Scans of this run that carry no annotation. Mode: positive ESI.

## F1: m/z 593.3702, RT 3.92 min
**++++ (over 50%)** 417.338
**+++ (15 to 50%)** 399.324 418.343
**++ (4 to 15%)** 187.148 215.137 241.164 242.161 249.179 338.080 363.304 369.882 370.799 381.316 400.329 401.297 416.214 426.918 476.142 476.840 492.168 515.124 530.197 531.110 558.325 575.336 575.368 577.373 591.014

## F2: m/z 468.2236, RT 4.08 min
**++++ (over 50%)** 154.047
**+++ (15 to 50%)** 136.034 223.112 330.081
**++ (4 to 15%)** 85.028 131.028 139.146 159.032 178.044 217.023 272.245 288.015 294.067 308.859 311.158 312.047 332.091 347.222 349.236 350.887 364.867 396.044 434.081 449.018 466.221

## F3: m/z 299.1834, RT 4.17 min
**++++ (over 50%)** 299.182
**++ (4 to 15%)** 96.097 214.965 235.030 243.987 271.842 282.049 283.155 284.308

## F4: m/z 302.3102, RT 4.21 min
**++++ (over 50%)** 302.307
**++ (4 to 15%)** 153.088 214.970 229.035 245.075 259.276 267.180 267.267 282.291 283.172 299.884 300.178

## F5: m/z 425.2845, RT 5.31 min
**++++ (over 50%)** 425.285
**++ (4 to 15%)** 198.973 245.089 276.863 278.886 286.835 306.845 339.151 341.172 349.182 365.139 367.207 367.295 373.893 423.195

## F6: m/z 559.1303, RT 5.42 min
**++++ (over 50%)** 559.130
**++ (4 to 15%)** 223.066 355.062 373.108 374.102
**+ (up to 4%)** 80.046 120.018 224.064 227.034 282.045 283.034 283.088 286.010 293.165 299.070 300.064 301.055 315.102 337.100 357.067 359.072 361.023 372.105 373.032 376.463 404.795 505.101 530.661

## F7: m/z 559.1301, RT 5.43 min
**++++ (over 50%)** 559.130
**+++ (15 to 50%)** 373.103
**++ (4 to 15%)** 223.062 224.063 225.057 301.054 356.073 357.066 358.068 371.104 372.103 374.099
**+ (up to 4%)** 90.978 195.082 201.039 227.048 245.135 283.062 286.033 287.003 297.082 337.039 355.065 355.103 375.147 389.214 450.143 498.976

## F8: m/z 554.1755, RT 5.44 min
**++++ (over 50%)** 223.062 355.070 371.100
**+++ (15 to 50%)** 224.062 225.042 285.009 297.084 299.059 356.070 372.103 373.101 551.632
**++ (4 to 15%)** 207.028 225.008 266.985 267.014 281.054 287.003 298.092 300.058 357.069 359.034 361.027 375.102 429.094 519.141 550.633 552.650

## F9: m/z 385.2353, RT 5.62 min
**++++ (over 50%)** 385.238
**+++ (15 to 50%)** 338.348
**++ (4 to 15%)** 209.076 258.919 265.820 268.993 295.154 338.812 355.806 383.278 383.327
**+ (up to 4%)** 193.081 233.898 264.973 370.764 383.174

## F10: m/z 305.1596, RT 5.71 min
**++++ (over 50%)** 305.155
**++ (4 to 15%)** 193.016 209.898 222.863 234.893 236.891 241.118 280.929 282.895 302.906 303.136

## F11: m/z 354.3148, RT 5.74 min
**++++ (over 50%)** 331.304 354.314
**+++ (15 to 50%)** 131.087 313.288 332.306 349.308
**++ (4 to 15%)** 75.019 76.998 78.997 79.012 95.010 97.093 103.052 113.023 114.023 117.073 147.083 161.096 164.120 170.150 225.252 262.032 279.192 283.906 295.276 314.289 336.326 339.218

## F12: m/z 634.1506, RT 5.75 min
**++++ (over 50%)** 634.152
**+++ (15 to 50%)** 357.074 358.076 372.100 373.097
**++ (4 to 15%)** 164.917 223.070 224.056 225.043 226.054 266.997 281.045 288.016 297.079 298.083 299.065 351.265 355.068 356.063 359.034 363.020 371.106 374.097 375.097 432.084 433.092 447.113 448.120

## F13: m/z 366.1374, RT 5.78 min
**++++ (over 50%)** 366.142
**+++ (15 to 50%)** 185.108 229.105 246.078 323.037 331.112
**++ (4 to 15%)** 150.022 243.099 249.101 260.088 301.114 307.148 326.977

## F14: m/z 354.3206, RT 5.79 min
**++++ (over 50%)** 331.301 354.319
**+++ (15 to 50%)** 313.290 332.302
**++ (4 to 15%)** 75.014 89.035 97.097 107.044 113.089 117.066 122.068 133.089 149.100 175.132 198.046 199.020 245.234 265.137 285.250 290.985 295.277 296.274 314.287 329.914 332.131 351.833 352.188 352.216

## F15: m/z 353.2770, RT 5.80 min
**++++ (over 50%)** 331.301
**+++ (15 to 50%)** 295.278 313.287 332.321
**++ (4 to 15%)** 75.021 76.004 77.000 89.030 103.073 111.040 117.056 118.027 121.094 131.078 141.161 145.098 181.045 235.247 241.063 252.267 257.225 271.241 311.268 331.254 333.297 349.315 351.120 351.250

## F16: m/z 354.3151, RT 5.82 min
**++++ (over 50%)** 331.300
**+++ (15 to 50%)** 103.070 111.111 175.132 313.288 333.295
**++ (4 to 15%)** 89.027 115.958 117.069 131.085 147.078 148.076 149.098 184.215 195.104 210.809 223.170 251.170 258.045 279.153 289.252 295.280 314.294 332.308 332.920 334.295 335.293 349.329

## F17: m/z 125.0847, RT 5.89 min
**++++ (over 50%)** 83.053 115.950 116.966

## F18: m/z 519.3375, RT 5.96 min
**++++ (over 50%)** 347.173 403.238 459.303
**+++ (15 to 50%)** 291.108 348.181 404.237 460.302
**++ (4 to 15%)** 89.055 160.983 175.990 180.093 190.901 235.053 292.099 307.145 331.187 346.228 347.214 356.934 404.290 445.131 459.254 481.003 481.272 482.286 498.212 501.058 517.267

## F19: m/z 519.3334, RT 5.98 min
**++++ (over 50%)** 347.173 403.241 459.304
**+++ (15 to 50%)** 291.112 404.241 460.290 481.281
**++ (4 to 15%)** 162.905 168.985 211.096 217.094 290.834 292.107 351.254 354.121 367.986 381.880 405.243 413.841 427.938 444.816 458.793 459.374 462.318 482.844 516.419 517.090 517.368

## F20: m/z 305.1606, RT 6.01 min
**++++ (over 50%)** 305.156
**+++ (15 to 50%)** 280.895
**++ (4 to 15%)** 167.989 203.884 234.892 245.039 252.906 262.899 264.887 277.885 281.900 298.915 303.148
**+ (up to 4%)** 221.058 262.829 280.925 282.887 299.908

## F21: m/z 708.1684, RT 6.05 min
**++++ (over 50%)** 708.166
**+++ (15 to 50%)** 299.072 357.072 374.099 431.088
**++ (4 to 15%)** 223.063 224.061 227.037 268.002 284.052 285.004 297.088 300.097 301.060 303.064 315.080 341.018 355.072 360.025 361.028 362.032 372.107 373.103 432.085 446.118 448.121 484.580 676.579

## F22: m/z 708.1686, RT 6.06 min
**++++ (over 50%)** 708.173
**+++ (15 to 50%)** 355.070 356.073 357.066 358.064 374.106
**++ (4 to 15%)** 223.064 225.041 226.064 227.040 239.090 281.058 287.006 299.075 300.066 301.067 359.005 359.072 361.028 371.103 372.100 373.102 375.096 430.092 431.088 432.093 447.109 448.126

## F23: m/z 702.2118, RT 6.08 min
**++++ (over 50%)** 355.071 371.101
**+++ (15 to 50%)** 223.062 297.081 299.061 356.070 372.104 373.103 429.090 430.089 445.120
**++ (4 to 15%)** 207.030 224.063 225.045 281.051 285.008 298.084 357.067 359.027 360.025 431.083 446.122 447.118 448.127
**+ (up to 4%)** 149.040 167.057 503.100 702.207

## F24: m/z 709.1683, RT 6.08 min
**++++ (over 50%)** 707.166 709.169
**+++ (15 to 50%)** 373.100
**++ (4 to 15%)** 149.042 225.056 266.015 287.014 294.042 302.078 320.082 333.927 355.077 357.070 359.068 369.784 370.015 374.102 375.106 383.134 415.853 431.107 432.043 433.080 449.117 535.903 558.958 599.691 616.844

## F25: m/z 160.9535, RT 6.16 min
**++++ (over 50%)** 117.954
**+++ (15 to 50%)** 93.950 115.127 115.968 118.953 128.958 132.920 142.951
**++ (4 to 15%)** 119.951 146.973 150.955

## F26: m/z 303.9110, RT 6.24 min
**++++ (over 50%)** 234.896 252.903
**+++ (15 to 50%)** 164.954 167.994 191.888 202.017 207.096 215.074 216.889 219.912 233.996 235.877 236.909 237.895 238.875 245.874 250.871 254.927 262.898 264.886 270.914 276.901 279.903 280.900 281.909 286.148 293.907 298.941

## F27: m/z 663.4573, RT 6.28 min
**++++ (over 50%)** 663.464
**+++ (15 to 50%)** 495.269 496.270 607.388
**++ (4 to 15%)** 83.006 101.066 157.130 166.089 206.993 228.088 255.105 263.160 327.072 337.103 341.151 383.144 454.754 460.971 478.176 498.279 519.971 536.791 551.329 552.335 608.351 615.621 621.926 624.000

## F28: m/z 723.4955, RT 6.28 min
**++++ (over 50%)** 663.453
**+++ (15 to 50%)** 495.263 551.335 607.387 608.396 664.457 665.464 685.438
**++ (4 to 15%)** 101.057 136.047 207.176 327.056 343.184 347.294 364.847 383.139 439.204 465.206 496.267 552.331 609.388 609.418 644.464 664.382 664.810 665.409 685.369 686.453

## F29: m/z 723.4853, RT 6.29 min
**++++ (over 50%)** 663.457
**+++ (15 to 50%)** 495.269 551.325 607.395 608.393 664.455 665.461 685.446
**++ (4 to 15%)** 327.075 383.141 428.758 496.269 552.334 553.331 609.386 655.025 686.440 686.500 690.156
**+ (up to 4%)** 328.811 363.170 396.024 552.845 554.335 604.591 631.033 704.470 721.034

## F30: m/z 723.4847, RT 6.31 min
**++++ (over 50%)** 663.455 664.457
**+++ (15 to 50%)** 551.330 607.392 685.439
**++ (4 to 15%)** 439.209 495.266 552.328 608.394 665.443 686.445
**+ (up to 4%)** 553.344 609.393

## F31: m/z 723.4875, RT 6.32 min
**++++ (over 50%)** 663.454
**+++ (15 to 50%)** 495.269 551.329 552.333 607.392 608.392 664.456 685.435
**++ (4 to 15%)** 383.141 439.202 440.203 496.274 665.464 665.513 686.432
**+ (up to 4%)** 384.152 686.473

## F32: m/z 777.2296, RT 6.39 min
**++++ (over 50%)** 355.068 371.102
**+++ (15 to 50%)** 223.062 281.054 297.082 299.062 300.058 359.028 431.090 445.123 663.465
**++ (4 to 15%)** 114.062 225.045 226.049 356.076 357.071 372.106 373.091 389.144 415.039 429.089 430.082 447.136 503.099 505.110 506.105 513.222 520.137

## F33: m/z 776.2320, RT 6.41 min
**++++ (over 50%)** 355.070 371.102
**+++ (15 to 50%)** 223.063 285.009 297.083 299.061 372.102 429.085 445.120 446.118 503.104
**++ (4 to 15%)** 114.062 282.051 298.080 300.060 301.056 356.069 357.068 358.073 359.026 360.030 373.102 389.113 430.092 431.089 447.122 519.139 776.227

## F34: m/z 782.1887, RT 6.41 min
**++++ (over 50%)** 356.071 357.066 371.101 372.101 373.103 782.189
**+++ (15 to 50%)** 223.062 224.060 225.043 299.067 301.056 355.068 358.071 359.027 360.029 374.097 391.116 429.095 446.118 447.113 448.119 449.106 505.101
**++ (4 to 15%)** 225.061 267.001 297.079 430.083 431.087

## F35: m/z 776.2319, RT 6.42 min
**++++ (over 50%)** 355.070 371.102 445.119
**+++ (15 to 50%)** 223.063 297.081 299.061 356.071 357.068 359.029 372.103 373.101 429.087 446.119 503.107
**++ (4 to 15%)** 149.044 225.040 266.996 285.011 298.081 300.063 341.018 360.030 430.091 447.116 504.107 505.102 519.139 776.230

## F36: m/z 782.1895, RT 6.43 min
**++++ (over 50%)** 355.068 356.069 357.067 371.105 372.103 373.100 782.191
**+++ (15 to 50%)** 223.063 225.062 281.046 286.010 299.063 299.082 300.059 301.058 358.071 359.023 359.065 361.026 374.101 429.085 431.082 432.092 445.119 446.120 447.120 448.118 506.104

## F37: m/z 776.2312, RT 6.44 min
**++++ (over 50%)** 355.069 371.102
**+++ (15 to 50%)** 223.061 299.062 356.071 359.027 372.102 373.094 429.090 445.123 446.117 503.109
**++ (4 to 15%)** 167.051 224.066 225.039 281.053 285.012 297.082 298.082 300.066 301.059 357.073 360.021 430.090 447.123 504.108 519.135 776.228

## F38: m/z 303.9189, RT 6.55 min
**++++ (over 50%)** 280.898 298.908
**+++ (15 to 50%)** 86.088 116.950 172.960 209.874 210.875 218.911 220.899 234.895 235.897 236.912 244.875 245.885 250.887 252.905 254.912 262.892 265.874 282.903 302.181
**++ (4 to 15%)** 172.015 192.868 201.882 264.882 268.903 271.905 302.244

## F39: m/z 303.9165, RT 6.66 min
**++++ (over 50%)** 280.899
**+++ (15 to 50%)** 232.872 234.892 236.894 253.912 262.889
**++ (4 to 15%)** 151.935 175.995 192.893 213.874 218.881 222.863 229.893 231.885 237.897 238.902 245.900 250.891 252.898 259.049 261.205 261.896 264.882 270.908 272.899 281.896 282.898 298.911

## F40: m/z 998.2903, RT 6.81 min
**++++ (over 50%)** 355.071 371.098 445.119
**+++ (15 to 50%)** 223.058 225.047 297.088 299.063 356.073 357.065 359.027 360.031 372.107 373.103 429.089 430.085 446.131 447.117 519.137
**++ (4 to 15%)** 149.043 226.046 281.052 285.006 337.198 341.030 449.183 503.119 504.113 805.119

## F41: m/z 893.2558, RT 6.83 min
**++++ (over 50%)** 299.063 355.067 371.101
**+++ (15 to 50%)** 223.060 281.048 285.013 297.086 356.075 357.063 359.030 372.097 429.085 445.122 446.121 504.107
**++ (4 to 15%)** 224.063 239.095 282.052 295.112 373.083 415.044 430.087 505.104 579.128 816.229 817.205 876.254 878.250

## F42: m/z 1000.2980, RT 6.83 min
**++++ (over 50%)** 355.068 371.100 429.087
**+++ (15 to 50%)** 299.058 356.074 359.031 360.032 361.039 372.102 373.101 430.090 431.084 445.123 446.119 503.112 998.286
**++ (4 to 15%)** 223.060 225.041 281.050 282.048 285.001 286.012 300.067 343.014 357.069 373.073 429.040 519.137

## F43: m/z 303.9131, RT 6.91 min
**++++ (over 50%)** 280.902
**+++ (15 to 50%)** 92.966 218.899 234.895 250.889 252.903 254.900 262.884 281.897
**++ (4 to 15%)** 124.949 150.098 193.912 194.925 207.005 209.011 219.074 227.803 227.906 228.885 236.890 246.874 257.282 263.886 272.878 296.910 298.912 300.918 302.138

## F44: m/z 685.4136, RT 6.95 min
**++++ (over 50%)** 569.316 625.375
**+++ (15 to 50%)** 513.258 570.317 626.385 648.374
**++ (4 to 15%)** 152.976 160.944 173.154 240.838 273.215 293.229 337.095 355.064 361.904 401.131 403.203 513.446 514.286 515.284 597.526 625.073 626.750 627.387 641.904 661.479 665.462 667.562

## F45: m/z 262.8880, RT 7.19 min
**++++ (over 50%)** 261.131
**++ (4 to 15%)** 194.990 228.893 245.877 261.077 261.203
**+ (up to 4%)** 134.099 136.958 215.980 219.129 238.986 244.887 258.018

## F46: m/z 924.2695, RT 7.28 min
**++++ (over 50%)** 355.070 371.102
**+++ (15 to 50%)** 299.061 356.071 357.067 372.103 373.096 429.089 430.088 431.088 445.119 446.123 447.113 924.268
**++ (4 to 15%)** 223.060 225.041 281.050 282.049 285.012 297.080 300.062 341.020 359.037 374.095 503.098 519.141 521.137 890.228

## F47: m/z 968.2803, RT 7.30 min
**++++ (over 50%)** 355.068 371.100 429.092
**+++ (15 to 50%)** 221.081 223.064 297.081 299.063 356.066 357.069 359.036 372.104 373.094 430.096 431.088 432.091 445.119
**++ (4 to 15%)** 167.052 224.058 239.087 281.049 295.111 341.013 369.123 446.127 651.124 873.200 949.272 951.242

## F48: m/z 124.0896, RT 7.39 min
**++++ (over 50%)** 83.057 98.071 102.955 117.147

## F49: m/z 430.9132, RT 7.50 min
**++++ (over 50%)** 226.950
**+++ (15 to 50%)** 90.970 158.962
**++ (4 to 15%)** 154.996 162.997 226.983 235.134 311.297 362.922 401.289 406.023
**+ (up to 4%)** 226.899 294.939 320.860

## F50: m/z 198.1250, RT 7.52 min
**++++ (over 50%)** 91.048 198.125
**++ (4 to 15%)** 92.053 119.946 128.945 137.069 141.951 145.929 153.967 155.115 155.974 156.167 157.084 158.001 167.071 173.997 176.977 181.084 185.968

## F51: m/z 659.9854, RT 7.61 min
**++++ (over 50%)** 659.982
**++ (4 to 15%)** 210.959 214.921 246.860 286.886 344.773 352.793 447.703 464.191 481.774 482.159 489.494 504.963 509.120 523.706 538.760 554.243 555.461 558.231 558.338 564.853 573.033 574.257 575.689 576.403 580.752 593.373 633.666

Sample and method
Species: Homo sapiens
Mass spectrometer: maXis
Study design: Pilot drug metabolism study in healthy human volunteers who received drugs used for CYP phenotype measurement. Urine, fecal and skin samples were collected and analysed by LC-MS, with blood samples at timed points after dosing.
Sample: clinical group: healthy; material: urine
Project: DrugMetabolism
Keywords: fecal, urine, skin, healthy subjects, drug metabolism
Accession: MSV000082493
